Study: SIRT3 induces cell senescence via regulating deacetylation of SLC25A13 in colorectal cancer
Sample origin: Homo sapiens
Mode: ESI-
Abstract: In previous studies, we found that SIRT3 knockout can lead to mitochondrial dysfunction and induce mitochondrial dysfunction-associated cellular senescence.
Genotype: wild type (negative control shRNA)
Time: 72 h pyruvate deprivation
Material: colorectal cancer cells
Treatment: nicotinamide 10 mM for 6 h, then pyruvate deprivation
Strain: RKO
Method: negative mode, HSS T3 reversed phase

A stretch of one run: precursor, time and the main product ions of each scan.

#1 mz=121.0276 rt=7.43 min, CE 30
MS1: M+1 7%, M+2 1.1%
n	Ion m/z	Abund [%]
1	61.9866	2
2	66.0331	1
3	93.0326	1
4	94.0280	16
5	108.0197	1
6	121.0276	100

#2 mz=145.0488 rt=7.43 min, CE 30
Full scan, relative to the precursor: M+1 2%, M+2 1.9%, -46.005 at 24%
n	Ion m/z	Abund [%]
1	59.0119	10
2	69.0145	36
3	73.0278	10
4	81.0323	9
5	82.0892	8
6	83.0484	83
7	99.0426	9
8	99.0793	38
9	101.0588	100
10	102.0330	44
11	110.0638	7
12	118.0276	10
13	127.0379	10
14	145.0484	56

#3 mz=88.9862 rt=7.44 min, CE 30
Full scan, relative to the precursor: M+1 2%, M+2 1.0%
n	Ion m/z	Abund [%]
1	53.0109	3
2	59.0118	3
3	60.9913	100
4	71.0119	5
5	88.9862	58

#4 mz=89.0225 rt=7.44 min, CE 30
n	Ion m/z	Abund [%]
1	60.9914	50
2	70.0096	2
3	71.0119	4
4	87.0069	1
5	89.0225	100

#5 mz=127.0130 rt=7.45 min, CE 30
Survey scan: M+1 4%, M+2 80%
n	Ion m/z	Abund [%]
1	82.0279	21
2	83.0484	7
3	84.0435	17
4	86.0228	6
5	99.0429	4
6	127.0130	100

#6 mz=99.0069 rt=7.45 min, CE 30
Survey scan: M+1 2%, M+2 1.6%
n	Ion m/z	Abund [%]
1	55.0172	18
2	71.0121	46
3	72.9913	47
4	80.9613	23
5	99.0070	100

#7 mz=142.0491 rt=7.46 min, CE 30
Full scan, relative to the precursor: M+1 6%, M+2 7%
n	Ion m/z	Abund [%]
1	75.0067	11
2	99.0428	10
3	99.0795	6
4	142.0491	100

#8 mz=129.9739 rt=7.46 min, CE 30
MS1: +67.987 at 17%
n	Ion m/z	Abund [%]
1	57.0328	2
2	61.9866	52
3	69.0327	9
4	85.0276	4
5	85.0640	7
6	86.0592	7
7	87.0433	100
8	88.0386	14
9	112.0385	4
10	113.0222	9

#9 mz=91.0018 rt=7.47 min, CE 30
n	Ion m/z	Abund [%]
1	62.9955	100
2	65.0128	22
3	73.8869	15

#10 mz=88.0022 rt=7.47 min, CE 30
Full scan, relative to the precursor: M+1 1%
n	Ion m/z	Abund [%]
1	59.0120	3
2	60.9913	100
3	71.0120	3

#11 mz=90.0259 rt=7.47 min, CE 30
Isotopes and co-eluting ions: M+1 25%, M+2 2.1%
n	Ion m/z	Abund [%]
1	60.9913	22
2	61.9948	18
3	62.9955	11
4	90.0259	100

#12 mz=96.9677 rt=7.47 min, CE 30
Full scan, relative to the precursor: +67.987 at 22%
n	Ion m/z	Abund [%]
1	78.9572	100
2	96.9678	18

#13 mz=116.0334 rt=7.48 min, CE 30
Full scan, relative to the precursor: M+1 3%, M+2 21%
n	Ion m/z	Abund [%]
1	59.0120	6
2	71.0484	4
3	72.0435	4
4	73.0277	100
5	74.0230	5
6	88.0387	3
7	98.0229	3
8	99.0070	10
9	99.9239	27
10	116.0335	10

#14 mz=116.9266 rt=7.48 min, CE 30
n	Ion m/z	Abund [%]
1	59.0121	4
2	72.0072	4
3	73.0277	64
4	74.0229	7
5	74.0310	2
6	99.0069	5
7	99.9239	14
8	116.9267	100

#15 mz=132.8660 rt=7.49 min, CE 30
n	Ion m/z	Abund [%]
1	65.0126	1
2	71.0119	1
3	92.0236	7
4	107.0344	41
5	115.0018	4
6	115.9190	3
7	132.8660	100

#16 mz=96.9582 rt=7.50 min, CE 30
n	Ion m/z	Abund [%]
1	78.9572	100
2	96.9582	35

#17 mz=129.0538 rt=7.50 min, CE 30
n	Ion m/z	Abund [%]
1	58.0281	5
2	59.0119	3
3	61.9866	100
4	85.0276	40
5	86.0593	14
6	88.0386	37
7	101.0227	14
8	112.0385	8
9	129.0537	7

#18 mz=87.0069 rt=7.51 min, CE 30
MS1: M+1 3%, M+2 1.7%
n	Ion m/z	Abund [%]
1	52.0199	2
2	59.0119	4
3	64.9214	2
4	69.0869	10
5	80.0829	2
6	87.0069	100

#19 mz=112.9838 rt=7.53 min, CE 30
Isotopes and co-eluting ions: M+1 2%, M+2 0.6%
n	Ion m/z	Abund [%]
1	60.9369	5
2	66.0213	5
3	68.9939	100
4	69.0327	13
5	85.0276	29
6	86.8862	5
7	112.9837	7

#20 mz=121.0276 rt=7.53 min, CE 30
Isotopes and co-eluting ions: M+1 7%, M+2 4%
n	Ion m/z	Abund [%]
1	61.9866	2
2	66.0330	1
3	93.0327	1
4	94.0279	16
5	108.0197	1
6	121.0276	100

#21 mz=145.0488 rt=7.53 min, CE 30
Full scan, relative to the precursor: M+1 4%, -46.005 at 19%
n	Ion m/z	Abund [%]
1	59.9802	7
2	69.0138	35
3	81.0327	9
4	83.0484	100
5	99.0796	19
6	101.0589	88
7	102.0328	33
8	102.0545	23
9	126.0110	7
10	131.1213	7
11	145.0486	61

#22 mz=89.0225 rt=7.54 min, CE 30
n	Ion m/z	Abund [%]
1	60.9913	58
2	70.0080	2
3	70.0115	1
4	71.0119	1
5	87.0073	1
6	89.0226	100

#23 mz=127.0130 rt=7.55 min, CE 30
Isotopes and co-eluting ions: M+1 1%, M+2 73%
n	Ion m/z	Abund [%]
1	82.0279	27
2	83.0483	6
3	84.0434	7
4	98.0743	5
5	127.0129	100

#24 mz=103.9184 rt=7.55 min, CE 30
n	Ion m/z	Abund [%]
1	59.0120	6
2	71.0233	1
3	72.0073	3
4	72.9913	15
5	74.0230	9
6	75.0070	16
7	81.1113	1
8	87.9232	2
9	103.9184	100

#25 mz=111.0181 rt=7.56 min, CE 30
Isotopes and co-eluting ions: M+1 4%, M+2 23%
n	Ion m/z	Abund [%]
1	67.0171	1
2	67.0283	1
3	68.0122	1
4	70.0279	1
5	83.0120	1
6	83.0482	1
7	96.8894	1
8	111.0181	100

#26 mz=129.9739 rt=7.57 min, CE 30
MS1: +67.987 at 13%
n	Ion m/z	Abund [%]
1	58.0279	3
2	59.0119	5
3	61.9866	66
4	69.0330	9
5	85.0275	6
6	85.0641	10
7	86.0592	11
8	87.0433	100
9	88.0386	20
10	112.0384	6
11	113.0226	11

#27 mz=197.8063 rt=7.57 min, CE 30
n	Ion m/z	Abund [%]
1	61.9866	9
2	103.9184	26
3	122.8920	8
4	123.9002	5
5	141.9107	15
6	153.8983	5
7	154.9032	4
8	160.8403	31
9	162.8374	85
10	169.9057	6
11	197.8064	100

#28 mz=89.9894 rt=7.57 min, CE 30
n	Ion m/z	Abund [%]
1	60.9913	100
2	61.9946	94
3	62.9291	9
4	62.9955	49
5	69.9019	21
6	72.0151	11
7	89.9897	83

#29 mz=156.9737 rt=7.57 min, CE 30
n	Ion m/z	Abund [%]
1	59.0119	7
2	60.9912	3
3	71.0119	3
4	84.9889	21
5	86.0227	3
6	86.0588	2
7	88.9862	55
8	89.0226	100
9	95.0481	9
10	96.9675	7
11	97.0642	3
12	99.0066	3
13	113.0590	24
14	113.0951	3
15	114.0179	3
16	114.0540	7
17	114.0906	11
18	115.0017	3
19	116.0698	8
20	125.8713	9
21	127.0020	4
22	128.9662	3
23	129.0649	2
24	130.0847	2

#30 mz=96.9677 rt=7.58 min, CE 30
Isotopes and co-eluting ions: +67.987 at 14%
n	Ion m/z	Abund [%]
1	78.9572	100
2	96.9678	18
